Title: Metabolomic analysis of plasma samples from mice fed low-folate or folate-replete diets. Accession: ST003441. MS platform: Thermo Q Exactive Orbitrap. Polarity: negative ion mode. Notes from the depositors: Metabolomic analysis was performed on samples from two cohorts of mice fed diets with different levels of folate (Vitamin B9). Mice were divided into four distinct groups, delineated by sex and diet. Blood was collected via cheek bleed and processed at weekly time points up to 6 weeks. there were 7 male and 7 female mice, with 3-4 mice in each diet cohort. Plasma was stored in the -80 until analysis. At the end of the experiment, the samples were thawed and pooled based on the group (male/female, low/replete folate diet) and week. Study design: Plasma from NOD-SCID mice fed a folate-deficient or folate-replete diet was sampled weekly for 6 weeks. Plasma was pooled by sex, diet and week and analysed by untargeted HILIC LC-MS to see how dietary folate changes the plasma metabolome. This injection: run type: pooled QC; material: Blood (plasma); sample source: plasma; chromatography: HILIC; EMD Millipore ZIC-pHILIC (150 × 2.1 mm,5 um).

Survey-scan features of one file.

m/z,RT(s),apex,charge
96.960,734,6.2e5,-
474.844,735,1.5e5,1
88.988,735,1.5e5,-
351.058,736,4.8e5,1
336.899,736,3.6e5,-
406.904,736,2.7e5,-
396.866,736,1.5e5,1
348.904,737,9.1e5,1
118.942,737,6.9e5,-
123.902,737,2.7e5,-
426.881,737,2.2e5,1
270.926,738,7.0e5,-
330.893,738,5.6e5,1
252.915,740,3.7e6,-
254.912,740,3.8e5,-
253.915,740,3.7e5,1
238.892,740,2.4e5,-
158.935,740,2.1e5,-
96.960,741,1.3e7,1
194.928,741,4.8e6,-
174.938,741,2.4e6,-
216.910,741,1.7e6,-
118.942,741,7.5e5,-
196.924,741,4.0e5,-
143.108,741,3.5e5,-
121.030,741,3.3e5,-
336.860,741,2.9e5,-
218.945,741,2.3e5,-
176.934,741,1.7e5,-
173.010,742,4.7e5,-
260.874,742,2.5e5,-
91.022,743,5.4e5,-
115.077,743,2.6e5,-
138.971,743,1.6e5,-
372.972,746,2.3e6,1
294.994,746,1.3e6,1
173.010,746,7.1e5,1
371.976,746,5.5e5,-
450.949,746,3.6e5,1
293.998,746,3.4e5,-
